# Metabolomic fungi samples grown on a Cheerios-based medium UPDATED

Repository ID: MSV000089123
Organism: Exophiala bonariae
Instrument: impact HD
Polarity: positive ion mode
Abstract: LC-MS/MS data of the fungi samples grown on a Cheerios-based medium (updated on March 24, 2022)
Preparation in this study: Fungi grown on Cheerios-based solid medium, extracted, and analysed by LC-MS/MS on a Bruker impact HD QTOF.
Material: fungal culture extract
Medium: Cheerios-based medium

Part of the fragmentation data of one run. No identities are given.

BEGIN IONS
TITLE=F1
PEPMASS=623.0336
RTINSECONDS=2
540.0063 999
623.0322 968
477.9911 441
558.0172 303
475.9877 166
415.9726 157
393.9720 120
541.0095 103
351.9547 100
413.9776 100
331.9578 84
455.9863 73
411.9834 60
269.9322 58
289.9399 55
287.9513 55
288.9316 55
311.9497 52
395.9635 52
291.9346 50
290.9411 49
333.9441 49
125.9917 48
391.9787 45
352.9539 40
329.9593 39
478.9776 38
312.9470 37
END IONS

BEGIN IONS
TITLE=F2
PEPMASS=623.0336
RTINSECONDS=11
623.0312 999
540.0062 846
477.9899 342
558.0155 237
455.9836 232
331.9520 172
475.9934 143
413.9789 136
393.9723 124
541.0138 115
351.9557 104
457.9895 71
248.9816 63
168.0031 61
478.9958 60
291.9414 55
191.9583 52
415.9697 47
246.9166 45
267.1228 43
354.9434 42
332.9441 41
353.0086 41
478.9637 41
333.9513 40
539.9112 40
371.9690 39
END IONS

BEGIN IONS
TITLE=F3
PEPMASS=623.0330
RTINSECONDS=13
623.0330 999
540.0025 627
477.9895 255
558.0200 204
475.9929 180
393.9687 165
455.9864 143
413.9761 117
415.9682 85
351.9638 65
186.9630 60
457.9767 46
287.9380 43
291.9418 40
550.8825 40
373.9595 40
352.9492 35
290.9272 34
127.9839 33
349.9647 33
602.0164 31
331.9548 30
204.9689 29
541.0120 29
267.9445 28
289.9455 28
END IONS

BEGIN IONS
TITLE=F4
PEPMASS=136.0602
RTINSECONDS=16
119.0337 999
136.0604 499
92.0235 144
120.0352 67
109.0484 58
94.0392 40
65.0142 33
END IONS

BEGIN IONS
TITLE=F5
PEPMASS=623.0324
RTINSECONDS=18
623.0364 999
540.0067 835
477.9854 280
475.9955 233
558.0119 231
455.9831 224
413.9812 184
393.9670 181
351.9590 150
331.9539 126
415.9684 73
478.9892 72
290.9226 65
540.9996 64
289.9391 63
457.9883 63
559.0174 51
373.9671 49
291.9402 49
391.9680 48
602.0154 47
435.9753 40
396.9720 39
270.9260 36
416.9537 36
248.9757 35
248.9155 34
349.9572 33
END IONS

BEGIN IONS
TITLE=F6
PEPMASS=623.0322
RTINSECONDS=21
623.0327 999
540.0046 688
558.0169 278
477.9879 252
475.9936 172
455.9852 137
393.9705 113
415.9716 109
351.9593 96
541.0118 64
289.9422 48
435.9778 47
287.9498 41
267.9408 37
457.9815 36
416.9581 35
395.9669 35
END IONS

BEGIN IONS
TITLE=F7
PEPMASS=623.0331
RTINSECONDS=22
623.0349 999
540.0071 774
477.9911 349
558.0172 314
475.9926 285
393.9733 185
455.9843 169
413.9755 113
331.9521 110
541.0079 91
289.9420 82
602.0277 66
415.9726 64
559.0155 62
267.9447 60
333.9445 56
351.9536 56
269.9330 54
373.9548 54
248.9144 46
287.9468 45
245.9412 43
311.9464 43
END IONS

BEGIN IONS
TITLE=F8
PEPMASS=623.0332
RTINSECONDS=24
623.0319 999
540.0076 743
477.9880 251
558.0173 218
475.9918 140
415.9713 135
331.9553 133
393.9714 123
413.9802 106
455.9868 86
541.0029 75
289.9429 58
477.0037 48
353.9471 47
290.9272 46
395.9693 45
352.9530 44
351.9574 43
479.0065 42
247.9307 42
602.0280 39
391.9765 36
411.9825 33
349.9687 31
457.9778 31
END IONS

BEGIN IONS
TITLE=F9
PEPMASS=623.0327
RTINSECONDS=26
623.0317 999
540.0044 781
558.0184 348
477.9893 312
393.9686 214
475.9934 200
541.0060 144
455.9884 114
415.9716 98
331.9543 88
413.9774 86
351.9503 85
311.9541 67
329.9581 52
457.9842 50
269.9386 49
559.0162 44
289.9410 43
267.1124 42
290.9258 42
371.9714 41
602.0320 39
291.9346 37
453.9545 35
354.9241 33
END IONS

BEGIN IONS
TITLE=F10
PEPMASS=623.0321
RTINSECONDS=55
623.0309 999
540.0063 857
558.0152 344
477.9883 264
475.9890 151
413.9765 121
455.9888 119
393.9702 111
289.9433 82
351.9584 78
541.0113 78
349.9625 77
353.9529 57
204.9695 54
269.9341 52
478.9908 50
415.9696 46
287.9466 45
274.9285 39
331.9501 39
168.0007 38
333.9449 37
559.0137 37
416.9585 37
457.9775 32
END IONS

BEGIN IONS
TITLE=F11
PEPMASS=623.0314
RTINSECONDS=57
623.0297 999
540.0057 775
477.9872 399
558.0150 286
393.9683 246
475.9901 202
455.9878 170
541.0076 167
413.9789 163
415.9688 134
331.9532 129
289.9459 101
457.9854 86
333.9480 70
290.9334 70
539.9545 62
352.9437 57
351.9673 41
391.9792 41
353.9546 41
416.9844 40
287.9466 39
END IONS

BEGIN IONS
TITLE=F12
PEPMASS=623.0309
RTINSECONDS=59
623.0333 999
540.0065 916
477.9883 310
558.0164 266
455.9865 198
413.9716 157
475.9923 151
415.9730 136
541.0078 130
393.9715 121
331.9519 117
291.9384 84
351.9565 69
289.9419 67
395.9651 67
123.9966 58
287.9438 51
290.9283 50
478.9896 48
391.9832 42
333.9458 41
END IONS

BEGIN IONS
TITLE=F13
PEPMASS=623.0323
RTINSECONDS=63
623.0346 999
540.0046 793
477.9890 304
558.0138 233
475.9916 194
455.9841 186
393.9720 163
415.9696 135
413.9763 134
541.0169 134
331.9528 115
351.9537 70
457.9844 60
416.9527 59
125.9903 56
395.9653 49
352.9387 44
353.9477 42
311.9377 41
247.9350 41
411.9732 41
478.9838 41
291.9325 39
349.9601 39
542.0095 39
274.9285 38
END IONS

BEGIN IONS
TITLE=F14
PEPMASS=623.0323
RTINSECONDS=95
623.0312 999
540.0041 808
477.9874 345
558.0126 254
393.9703 250
475.9916 236
415.9682 201
455.9862 128
541.0093 127
351.9592 94
331.9463 94
413.9760 91
395.9666 73
311.9531 73
267.9382 72
287.9467 67
559.0191 63
269.9383 61
391.9637 47
411.9775 44
290.9318 44
274.9369 44
457.9729 43
353.9589 42
248.9824 37
332.9359 36
352.9461 34
370.9495 34
END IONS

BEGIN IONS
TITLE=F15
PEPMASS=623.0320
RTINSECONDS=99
623.0349 999
540.0116 904
477.9897 431
475.9939 190
558.0185 181
393.9700 179
455.9864 140
331.9550 128
541.0063 99
413.9754 89
415.9698 88
457.9713 74
559.0129 62
351.9558 61
289.9439 56
337.1056 45
125.9908 41
602.0405 41
373.9634 39
478.9848 39
206.9630 38
END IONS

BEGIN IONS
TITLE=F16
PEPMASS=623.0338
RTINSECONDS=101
623.0333 999
540.0054 702
558.0132 267
477.9891 206
475.9932 167
455.9840 124
393.9678 101
415.9710 98
541.0051 93
457.9823 76
331.9476 70
289.9507 62
267.9385 60
353.9572 60
291.9384 49
413.9779 49
351.9576 48
395.9676 44
292.9226 42
274.9363 35
477.0115 35
311.9487 34
END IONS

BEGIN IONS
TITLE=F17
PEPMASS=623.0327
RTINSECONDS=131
623.0319 999
540.0043 741
477.9854 343
558.0141 270
475.9905 161
413.9745 134
351.9596 116
393.9753 112
541.0065 105
455.9860 91
457.9823 88
331.9541 74
415.9697 72
186.9621 69
353.9524 63
291.9369 50
333.9560 45
352.9449 44
542.0057 42
287.9401 39
250.9183 38
416.9682 38
289.9420 37
559.0186 37
371.9644 37
433.9910 36
END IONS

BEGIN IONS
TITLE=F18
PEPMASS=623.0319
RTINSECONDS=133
623.0325 999
540.0051 998
477.9872 439
393.9688 231
558.0156 201
475.9951 157
455.9839 143
541.0079 117
413.9740 109
331.9535 100
496.0009 89
457.9869 77
352.9427 66
415.9732 65
477.0016 57
353.9554 53
391.9727 52
287.9365 50
269.9377 47
351.9681 46
349.9674 45
309.9574 44
395.9631 44
310.9987 41
478.9883 41
END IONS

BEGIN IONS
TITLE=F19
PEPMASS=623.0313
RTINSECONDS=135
623.0309 999
540.0040 723
558.0119 431
477.9889 341
393.9684 184
475.9944 163
413.9749 157
415.9735 118
455.9908 115
331.9514 90
274.9348 74
289.9435 69
290.9271 68
541.0029 64
457.9808 61
245.9339 57
125.9891 56
435.9771 54
494.0008 50
291.9359 46
456.9799 46
349.9655 44
309.9550 42
542.0050 41
353.9534 40
352.0193 39
254.9212 39
372.9495 39
END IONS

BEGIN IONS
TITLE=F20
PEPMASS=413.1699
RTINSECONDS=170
167.0314 999
195.0278 323
123.0539 241
413.1706 124
168.0355 102
175.0770 71
163.0398 65
193.0468 55
179.0343 47
151.0389 42
215.0678 38
119.0842 37
273.1136 37
196.0302 34
END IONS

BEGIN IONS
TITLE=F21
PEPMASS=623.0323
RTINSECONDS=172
623.0306 999
540.0048 946
477.9893 327
393.9691 285
558.0188 278
475.9919 232
541.0074 221
415.9726 166
413.9730 140
455.9879 121
125.9894 97
353.1600 97
289.9438 95
329.9528 91
373.9664 72
381.1847 67
333.9536 64
341.1573 63
416.9584 62
323.1468 59
288.9298 57
391.9747 57
290.9250 55
331.9517 55
353.9558 53
274.9344 52
248.9848 51
457.9844 51
END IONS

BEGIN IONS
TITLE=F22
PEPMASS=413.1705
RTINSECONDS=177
167.0325 999
195.0278 414
124.0381 251
168.0359 77
193.0482 54
163.0379 45
196.0311 34
81.0686 32
205.0482 31
191.0333 30
273.1124 29
175.0744 28
177.0538 22
229.1215 22
161.0584 21
END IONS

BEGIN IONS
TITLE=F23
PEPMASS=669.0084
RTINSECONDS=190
345.0002 999
346.9963 306
346.0029 226
364.9909 225
341.1548 170
323.1483 149
274.9947 143
411.1639 125
136.0405 120
267.1137 118
276.9999 112
366.9807 101
171.9762 97
255.1190 96
209.0737 96
357.1431 95
399.2029 93
169.9767 91
197.0754 90
351.1790 90
165.0653 87
211.0924 77
153.9655 75
349.0007 75
347.1164 72
351.1428 72
393.1967 71
387.1740 69
END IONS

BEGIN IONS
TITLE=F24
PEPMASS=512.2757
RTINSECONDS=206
435.2278 999
495.2495 647
512.2756 639
436.2308 318
496.2525 239
206.1165 71
452.2546 51
477.2383 49
437.2343 41
192.1377 40
158.0800 40
497.2554 33
268.1317 28
140.0683 26
478.2404 22
END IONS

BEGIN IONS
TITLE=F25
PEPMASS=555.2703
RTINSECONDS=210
345.2170 999
265.1546 542
152.1421 535
346.2198 205
555.2687 142
193.0477 142
166.0848 105
303.1693 103
246.1474 95
266.1572 52
99.0788 51
153.1439 49
120.0799 41
362.1951 40
110.0936 38
410.1963 37
72.0807 34
165.0535 33
299.2140 27
167.0882 25
98.0945 23
247.1493 22
263.1417 21
209.0767 21
200.1412 21
81.0688 20
311.1458 20
123.0418 20
END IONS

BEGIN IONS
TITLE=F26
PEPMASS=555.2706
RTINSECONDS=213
345.2169 999
265.1541 611
200.1421 517
120.0795 299
346.2200 221
303.1694 127
555.2703 119
266.1574 103
193.0477 102
201.1454 78
299.2115 57
219.1479 46
158.0948 42
198.1469 41
152.1420 38
165.0540 36
105.0687 28
99.0792 27
194.0513 27
121.0822 26
257.1637 24
410.1958 22
347.2230 22
END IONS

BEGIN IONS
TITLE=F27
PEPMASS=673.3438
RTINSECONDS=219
297.1581 999
327.1681 763
345.1794 657
325.1555 533
589.3059 481
355.1664 457
264.1218 407
363.1897 370
373.1755 331
619.3114 328
337.1541 288
346.1852 263
198.1119 217
454.2344 201
166.0860 198
219.1490 194
424.2240 190
265.1532 189
391.1868 187
230.1160 170
298.1613 163
309.1567 161
620.3223 154
247.1425 153
425.2265 152
472.2440 152
326.1572 138
120.0785 135
END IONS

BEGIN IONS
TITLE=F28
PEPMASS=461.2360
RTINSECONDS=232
193.0712 999
207.0642 729
390.1937 164
194.0729 164
458.2559 133
417.1905 90
266.1899 86
329.1575 83
198.1267 81
459.2621 70
177.0538 69
208.0673 68
334.1281 54
391.1935 52
165.0772 51
192.0643 47
181.0832 44
154.0652 39
267.1842 36
301.1789 33
386.2038 32
199.1251 32
123.0395 31
418.1913 30
255.1162 26
159.1138 24
335.1269 24
197.0782 24
END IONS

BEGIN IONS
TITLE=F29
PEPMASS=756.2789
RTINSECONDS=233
225.0652 999
756.2799 814
210.0758 706
195.0281 597
515.1819 584
167.0318 338
242.1024 287
226.0701 159
516.1843 127
273.1119 92
193.0468 74
211.0804 73
271.2039 60
196.0318 59
123.0395 52
99.0791 48
168.0362 48
243.1071 46
517.1868 43
209.0786 42
229.1238 37
416.1254 37
283.1173 36
413.3028 36
191.0378 31
205.0492 28
291.1193 28
738.2666 27
END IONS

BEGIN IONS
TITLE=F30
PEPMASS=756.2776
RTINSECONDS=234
225.0647 999
756.2773 959
210.0752 755
195.0275 536
515.1801 444
242.1024 370
167.0326 270
226.0688 154
516.1804 99
273.1107 79
99.0802 67
211.0807 62
196.0314 54
291.1223 48
209.0786 44
193.0491 44
243.1042 42
81.0694 39
175.0732 35
97.1012 35
229.1223 27
197.0753 24
497.1697 24
191.0338 23
168.0343 23
205.0512 23
244.1085 21
123.0406 21
END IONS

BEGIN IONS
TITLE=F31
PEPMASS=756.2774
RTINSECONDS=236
225.0649 999
756.2784 835
210.0744 824
195.0289 587
515.1812 486
167.0318 403
242.1015 390
226.0680 166
516.1806 154
137.0569 110
209.0764 109
237.1073 89
196.0302 79
243.1027 75
205.0480 62
441.2112 59
165.0486 59
339.1433 58
99.0773 56
123.0415 56
181.0809 56
385.1825 55
459.2210 55
245.1174 53
267.1203 53
251.0927 49
227.0710 49
397.1756 49
END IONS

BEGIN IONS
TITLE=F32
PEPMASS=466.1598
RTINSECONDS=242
210.0750 999
225.0647 825
226.0683 125
211.0789 125
106.0265 63
146.0222 61
242.0943 32
167.0564 26
177.0400 26
123.0773 24
END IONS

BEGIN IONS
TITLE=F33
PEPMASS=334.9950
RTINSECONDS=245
334.9959 999
291.0049 362
293.0013 150
233.0006 138
316.9842 133
260.9947 118
288.9921 96
231.0310 69
262.9912 62
189.0103 60
215.0304 58
235.0159 49
292.0061 48
187.0370 45
289.9977 45
234.0063 43
234.9980 43
318.9726 42
277.1436 41
170.9863 40
248.9972 39
163.0360 38
189.0571 33
307.0018 32
232.0376 31
217.0053 31
179.0645 30
203.0978 30
END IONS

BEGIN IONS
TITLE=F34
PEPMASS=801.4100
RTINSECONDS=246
470.1833 999
512.1930 943
452.1739 521
242.0905 422
509.2680 366
513.1917 338
299.2109 254
471.1857 251
219.1469 239
247.1435 207
510.2658 204
801.4067 203
211.0851 183
537.2565 177
254.0914 169
327.2078 166
253.1040 137
511.2903 136
410.1973 122
265.1533 121
346.2150 117
591.3455 115
454.1779 111
293.1728 108
592.3601 108
237.1151 102
401.1832 95
636.3291 94
END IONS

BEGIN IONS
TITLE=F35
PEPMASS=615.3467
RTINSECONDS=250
615.3491 999
123.0404 87
195.0964 84
209.0775 82
237.1069 63
329.1570 62
197.0771 62
309.1291 59
255.1178 58
223.0933 55
269.1347 55
181.0796 52
274.1815 51
137.0582 46
191.0680 46
353.1577 45
148.0737 43
297.1657 42
307.1534 41
311.1466 39
95.0856 38
139.1120 37
309.1693 36
425.2156 35
240.1293 35
249.1399 35
613.3121 35
295.1507 34
END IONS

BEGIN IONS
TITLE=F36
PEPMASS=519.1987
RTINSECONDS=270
519.1985 999
271.0946 411
451.1366 384
501.1899 179
452.1452 121
502.1908 80
447.0840 52
123.0387 49
139.0738 41
429.0774 37
277.1048 36
133.1018 34
121.0976 33
265.1470 30
81.0678 29
95.0836 28
489.0937 28
209.0775 28
349.1339 27
207.0667 26
263.2307 26
272.0998 25
517.2628 25
99.0442 24
115.0724 24
227.0666 24
327.1772 24
155.1046 24
END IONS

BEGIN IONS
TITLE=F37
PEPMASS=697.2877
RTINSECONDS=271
324.0896 999
120.0782 949
697.2864 776
247.1441 721
552.2098 642
451.1504 587
282.0518 447
325.0859 436
307.0580 434
471.1498 413
481.1378 412
294.2785 400
598.2194 382
219.1491 369
453.1428 339
550.2181 334
499.1536 274
316.1618 272
268.1615 268
123.0400 262
452.1499 257
472.1619 254
387.2419 247
454.1449 246
281.0401 245
123.0788 240
651.2835 233
580.2115 225
END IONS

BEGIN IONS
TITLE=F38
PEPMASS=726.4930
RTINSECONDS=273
294.2781 999
295.2812 198
437.1934 138
312.2897 108
276.2721 48
264.2684 45
259.2397 43
313.2905 32
438.1976 31
237.1059 28
296.2855 27
123.0403 23
337.2360 23
109.0985 21
END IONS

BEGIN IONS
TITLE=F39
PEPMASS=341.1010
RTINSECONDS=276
313.1064 999
326.0782 809
257.0436 709
341.1015 510
271.0582 248
327.0804 169
314.1107 166
258.0467 74
298.0839 67
229.0484 65
272.0652 52
243.0611 37
287.0516 34
299.0572 30
245.0447 30
253.0495 28
299.0824 27
201.0541 23
283.0564 22
END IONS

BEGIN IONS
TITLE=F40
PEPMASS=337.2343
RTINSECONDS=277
326.0772 999
257.0436 983
313.1070 631
271.0617 454
229.0504 185
123.0775 97
320.2588 89
335.2222 84
179.1424 81
239.0355 77
222.1871 75
298.0828 73
284.0652 68
109.0635 65
283.0605 64
277.1429 60
243.0586 59
151.1125 54
137.0952 52
297.0738 48
133.1024 47
201.0585 47
245.0449 47
161.1365 43
81.0684 40
137.0574 39
325.0620 37
125.0573 36
END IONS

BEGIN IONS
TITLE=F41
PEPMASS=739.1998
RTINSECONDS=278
381.0938 999
363.0833 504
382.0972 179
364.0868 99
383.1007 34
341.1011 22
END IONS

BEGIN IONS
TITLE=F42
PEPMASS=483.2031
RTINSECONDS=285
95.0480 999
235.0958 432
181.0487 378
249.1100 313
167.0325 206
189.0894 136
193.0820 125
181.0849 104
191.0674 103
213.0890 103
137.0565 100
97.0622 94
207.1014 82
175.0743 81
153.0524 81
237.1076 80
96.0528 78
203.1044 75
177.0893 71
250.1161 70
165.0872 69
67.0526 68
167.0681 67
267.1184 67
217.0888 67
193.0474 66
207.0641 66
325.1397 66
END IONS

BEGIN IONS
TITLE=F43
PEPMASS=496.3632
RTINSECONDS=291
236.1483 999
496.3628 719
237.1511 181
123.0398 165
478.3516 164
123.0793 110
223.0954 87
479.3560 79
237.1074 75
97.0621 69
181.0835 60
251.1236 54
137.0570 48
144.0986 48
179.0679 48
209.0774 45
195.1021 44
235.1263 44
121.0584 43
397.2811 43
253.1435 41
267.1173 40
164.0823 40
221.1129 38
123.1153 37
95.0531 34
309.1314 33
193.0824 31
END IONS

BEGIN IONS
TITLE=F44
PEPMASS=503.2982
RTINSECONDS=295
503.3002 999
120.0784 187
123.0799 154
139.0738 125
219.1470 121
123.0401 119
319.2259 117
267.1486 117
109.0990 106
233.1668 104
182.0756 91
193.0840 86
135.1151 82
237.1033 81
181.0820 81
169.0851 80
121.1026 78
247.1382 78
195.0951 76
185.1674 75
121.0272 74
133.1004 71
267.1219 70
486.2278 67
100.0456 66
153.0528 65
197.0782 60
149.0923 58
END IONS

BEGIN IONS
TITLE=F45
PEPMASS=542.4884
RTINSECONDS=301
542.4878 999
200.1641 986
123.0399 176
326.2992 125
201.1631 123
182.1535 90
137.0558 76
281.1332 75
255.1188 73
209.0760 72
179.1020 61
211.0909 58
123.0789 57
295.1183 56
139.0727 54
181.0832 48
235.1345 48
251.1255 47
327.3058 46
205.0850 46
153.0951 45
193.0830 45
161.1314 44
153.0515 43
223.0923 42
298.2483 41
371.1939 41
279.1559 41
END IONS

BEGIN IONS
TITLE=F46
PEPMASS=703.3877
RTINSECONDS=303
703.3854 999
123.0409 210
137.0566 105
255.1207 99
195.0986 97
223.0927 80
407.1814 72
541.3344 70
269.1357 69
385.1830 69
253.1036 66
267.1208 65
249.1140 65
228.0770 59
319.2201 56
181.0793 54
438.1511 53
209.0784 52
399.2014 52
367.1615 50
211.0927 48
327.1482 48
279.1203 47
410.2166 45
407.2792 45
341.1554 42
153.0489 41
131.0675 40
END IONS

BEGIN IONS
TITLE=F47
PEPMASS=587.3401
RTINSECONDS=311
587.3403 999
455.2647 301
313.1632 267
297.1688 232
123.0401 177
295.1150 122
314.1670 115
456.2649 104
223.0946 91
137.0566 88
295.1539 86
293.1338 72
113.0572 70
97.0628 69
197.0824 66
125.0933 65
181.0835 64
329.1596 62
317.2085 61
277.2154 60
267.1193 54
139.0733 53
255.1210 53
95.0512 52
209.0770 51
298.1699 50
279.1100 49
311.1433 47
END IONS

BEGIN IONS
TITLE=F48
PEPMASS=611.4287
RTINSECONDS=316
317.2081 999
123.0400 324
597.1440 306
137.0555 197
181.0815 190
209.0763 160
318.2162 152
179.0687 145
341.1594 142
253.1046 132
197.0787 118
295.1498 114
311.1491 112
137.0931 108
255.1169 108
319.2206 103
235.1264 102
348.2133 101
325.1568 100
164.0793 99
237.1077 97
193.0824 95
195.0988 94
327.1429 94
235.1024 86
179.1048 86
207.0976 85
339.1426 85
END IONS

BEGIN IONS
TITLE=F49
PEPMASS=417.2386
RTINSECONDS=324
150.0537 999
106.0648 240
151.0559 78
132.0428 72
206.1143 54
119.0835 36
123.0789 36
115.0735 35
415.2823 34
107.0662 31
121.1012 30
123.0407 30
359.2540 29
123.1153 27
137.0940 26
109.0633 26
209.0777 26
133.1027 25
197.0773 25
111.0429 24
255.1165 24
233.1508 22
161.0931 22
99.0422 21
125.0599 21
111.0779 21
114.0608 21
305.1029 21
END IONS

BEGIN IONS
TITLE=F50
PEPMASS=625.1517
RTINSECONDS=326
625.1526 999
622.0290 588
623.0334 154
95.0483 65
540.0038 55
137.0571 50
477.9919 48
123.0394 39
558.0222 38
181.0503 37
235.1287 37
267.1174 35
209.0795 33
323.1441 32
255.1230 31
193.0808 31
181.0823 30
307.1495 29
309.1322 28
311.1531 28
475.9940 27
249.1096 25
329.1510 25
543.2401 25
177.0843 24
205.0825 23
341.1566 23
237.1064 23
END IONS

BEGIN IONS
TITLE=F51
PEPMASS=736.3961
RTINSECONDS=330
346.2722 999
413.1126 692
347.2745 247
414.1158 179
415.1098 175
324.2886 74
209.0778 62
415.1922 52
413.1827 47
416.1129 42
348.2788 41
137.0560 39
417.1475 39
197.0780 39
123.0392 37
181.0823 34
411.2010 27
193.0835 26
313.1442 23
223.0928 22
409.2121 22
237.1087 22
179.0678 22
123.0788 21
412.1958 20
255.1176 20
END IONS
